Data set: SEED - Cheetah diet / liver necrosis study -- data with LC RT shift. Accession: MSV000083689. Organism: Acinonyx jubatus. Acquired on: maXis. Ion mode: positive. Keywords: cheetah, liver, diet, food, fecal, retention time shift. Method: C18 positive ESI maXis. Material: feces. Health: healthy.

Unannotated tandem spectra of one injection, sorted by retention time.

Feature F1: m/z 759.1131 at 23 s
121.0641 <0.37>, 122.0678 <0.04>, 138.0913 <0.15>, 139.0918 <0.01>, 540.0087 <0.03>, 622.0293 <1.00>, 623.0326 <0.15>, 624.0320 <0.02>

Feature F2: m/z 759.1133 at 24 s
121.0641 <0.36>, 122.0673 <0.03>, 132.1001 <0.01>, 138.0905 <0.15>, 139.0945 <0.02>, 540.0036 <0.02>, 622.0287 <1.00>, 623.0319 <0.16>, 624.0369 <0.02>

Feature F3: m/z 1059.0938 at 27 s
121.0645 <1.00>, 138.0905 <0.40>, 159.0291 <0.05>, 176.0661 <0.06>, 291.0733 <0.08>, 922.0143 <0.37>

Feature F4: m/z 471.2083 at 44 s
132.0662 <0.15>, 173.0871 <0.05>, 195.0755 <0.56>, 196.0795 <0.13>, 223.0713 <1.00>, 224.0730 <0.16>, 232.1448 <0.08>, 237.1221 <0.06>, 294.1411 <0.10>, 322.1403 <0.09>

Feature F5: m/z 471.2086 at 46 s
132.0652 <0.26>, 166.0503 <0.05>, 195.0774 <0.41>, 196.0799 <0.08>, 197.0827 <0.06>, 223.0709 <1.00>, 224.0729 <0.16>, 232.1463 <0.05>, 237.1216 <0.11>, 294.1481 <0.10>

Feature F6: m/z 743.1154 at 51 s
105.0685 <0.17>, 106.0724 <0.01>, 122.0960 <0.15>, 123.0972 <0.02>, 540.0034 <0.02>, 622.0293 <1.00>, 623.0300 <0.12>, 624.0315 <0.02>, 644.0088 <0.04>

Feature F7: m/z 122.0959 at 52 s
77.0383 <0.44>, 78.0421 <0.03>, 79.0534 <0.48>, 80.0575 <0.05>, 95.0487 <0.06>, 103.0530 <0.78>, 104.0573 <0.15>, 105.0439 <0.10>, 105.0696 <1.00>, 106.0731 <0.11>

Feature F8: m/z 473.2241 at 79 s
116.0699 <0.19>, 166.0483 <0.04>, 167.0813 <0.03>, 195.0761 <0.73>, 196.0792 <0.08>, 213.0849 <0.04>, 223.0706 <1.00>, 224.0738 <0.12>, 294.1443 <0.08>, 322.1360 <0.07>

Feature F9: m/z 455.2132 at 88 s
86.0598 <0.05>, 116.0715 <0.11>, 132.0634 <0.06>, 195.0753 <0.89>, 196.0791 <0.10>, 223.0710 <1.00>, 224.0746 <0.10>, 294.1438 <0.12>

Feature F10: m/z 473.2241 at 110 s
116.0679 <0.09>, 122.0589 <0.11>, 179.0751 <0.05>, 195.0756 <0.60>, 196.0779 <0.08>, 223.0708 <1.00>, 224.0717 <0.15>, 232.1430 <0.05>, 294.1461 <0.12>, 322.1410 <0.11>

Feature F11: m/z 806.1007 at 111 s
185.0776 <0.96>, 186.0813 <0.07>, 622.0290 <0.05>, 644.0108 <1.00>, 645.0156 <0.19>

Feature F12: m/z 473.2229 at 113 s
70.0638 <0.05>, 116.0699 <0.19>, 163.0261 <0.05>, 195.0753 <0.61>, 196.0775 <0.10>, 201.0452 <0.04>, 223.0711 <1.00>, 224.0742 <0.13>, 294.1408 <0.10>, 322.1345 <0.11>

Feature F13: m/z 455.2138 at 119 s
116.0699 <0.12>, 122.0584 <0.05>, 195.0758 <0.88>, 196.0790 <0.06>, 213.0866 <0.04>, 223.0707 <1.00>, 224.0743 <0.10>, 232.1440 <0.04>, 294.1466 <0.10>, 322.1378 <0.07>

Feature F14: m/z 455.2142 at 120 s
116.0692 <0.12>, 122.0577 <0.03>, 166.0472 <0.03>, 167.0790 <0.03>, 195.0759 <0.69>, 196.0798 <0.10>, 223.0706 <1.00>, 224.0746 <0.13>, 294.1439 <0.10>, 322.1394 <0.05>

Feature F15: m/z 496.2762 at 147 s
116.0714 <0.18>, 127.0841 <0.10>, 128.0705 <0.05>, 155.0809 <1.00>, 156.0844 <0.13>, 215.1379 <0.14>, 226.1540 <0.17>, 227.1530 <0.04>, 254.1491 <0.50>, 369.2096 <0.20>

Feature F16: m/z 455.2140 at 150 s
116.0705 <0.13>, 129.1004 <0.06>, 143.1165 <0.04>, 184.0603 <0.09>, 195.0763 <0.61>, 196.0784 <0.06>, 223.0709 <1.00>, 224.0740 <0.11>, 294.1427 <0.16>, 322.1412 <0.09>

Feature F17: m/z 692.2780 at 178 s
137.0588 <0.31>, 173.0935 <0.10>, 179.0694 <1.00>, 180.0722 <0.17>, 189.0861 <0.08>, 232.1160 <0.06>, 250.1230 <0.06>, 311.1125 <0.37>, 560.2350 <0.13>, 692.2755 <0.12>

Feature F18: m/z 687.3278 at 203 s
183.1481 <0.45>, 201.1225 <0.18>, 211.1433 <0.52>, 282.1808 <0.29>, 298.1743 <0.13>, 316.1501 <0.14>, 371.2281 <1.00>, 372.2288 <0.22>, 458.2626 <0.18>, 597.3252 <0.13>

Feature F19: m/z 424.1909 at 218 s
124.0758 <0.17>, 125.0797 <0.02>, 147.1159 <0.04>, 175.1110 <0.02>, 180.1015 <1.00>, 181.1048 <0.13>, 303.1704 <0.13>, 304.1722 <0.03>, 311.1981 <0.02>, 329.2112 <0.12>

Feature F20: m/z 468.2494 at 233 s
156.0748 <0.04>, 180.1019 <0.04>, 271.1446 <0.06>, 285.1621 <0.30>, 286.1692 <0.06>, 343.1636 <0.31>, 344.1727 <1.00>, 345.1751 <0.29>, 466.2893 <0.07>, 468.2459 <0.10>

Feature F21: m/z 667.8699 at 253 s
169.1320 <0.13>, 183.1488 <0.07>, 197.1258 <0.06>, 211.1427 <0.08>, 214.1176 <0.05>, 229.1536 <1.00>, 230.1574 <0.14>, 388.1536 <0.07>, 425.2764 <0.07>, 584.2288 <0.05>

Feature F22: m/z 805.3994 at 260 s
120.0797 <0.77>, 187.1077 <0.57>, 215.1019 <1.00>, 233.1647 <0.17>, 261.1599 <0.14>, 362.1707 <0.63>, 363.1726 <0.13>, 425.2144 <0.20>, 717.3193 <0.23>, 718.3315 <0.14>

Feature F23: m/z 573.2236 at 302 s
147.1148 <0.02>, 164.9204 <0.05>, 166.0867 <0.24>, 167.0882 <0.03>, 180.1039 <0.05>, 283.0584 <0.15>, 395.2287 <0.03>, 448.1402 <1.00>, 449.1433 <0.27>, 450.1492 <0.05>

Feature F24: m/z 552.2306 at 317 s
357.2780 <0.26>, 395.2263 <0.64>, 413.2359 <0.95>, 414.2404 <0.27>, 431.2485 <0.32>, 493.1933 <0.85>, 494.1966 <0.29>, 511.2029 <1.00>, 512.2068 <0.35>, 529.2132 <0.87>

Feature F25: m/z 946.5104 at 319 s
141.0171 <0.15>, 147.0643 <0.12>, 203.1787 <0.12>, 357.2790 <1.00>, 358.2815 <0.25>, 423.3615 <0.78>, 424.3659 <0.26>, 441.3723 <0.74>, 442.3755 <0.30>, 599.3931 <0.12>

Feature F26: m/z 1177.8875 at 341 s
339.2692 <0.09>, 355.2614 <0.04>, 357.2791 <1.00>, 358.2818 <0.28>, 359.2854 <0.04>, 373.2756 <0.03>, 375.2896 <0.25>, 376.2915 <0.06>, 391.2946 <0.03>, 787.5008 <0.03>

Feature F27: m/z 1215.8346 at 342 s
437.2630 <0.01>, 805.5334 <0.02>, 821.5284 <0.01>, 823.5407 <1.00>, 824.5441 <0.50>, 825.5465 <0.14>, 826.5506 <0.03>, 827.5394 <0.02>, 1215.8359 <0.01>

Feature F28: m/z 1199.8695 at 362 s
415.2823 <1.00>, 416.2855 <0.27>, 417.2883 <0.04>, 433.2928 <0.12>, 434.2959 <0.03>, 807.5748 <0.20>, 808.5782 <0.11>, 809.5807 <0.03>

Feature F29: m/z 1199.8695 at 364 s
413.2669 <0.01>, 415.2825 <1.00>, 416.2859 <0.26>, 417.2895 <0.04>, 433.2928 <0.12>, 434.2959 <0.03>, 608.4203 <0.01>, 807.5754 <0.18>, 808.5787 <0.10>, 809.5822 <0.03>

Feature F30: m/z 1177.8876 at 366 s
339.2689 <0.06>, 357.2791 <1.00>, 358.2822 <0.26>, 359.2857 <0.03>, 375.2895 <0.16>, 376.2927 <0.04>, 393.2993 <0.02>, 767.5825 <0.02>, 785.5928 <0.10>, 786.5963 <0.05>
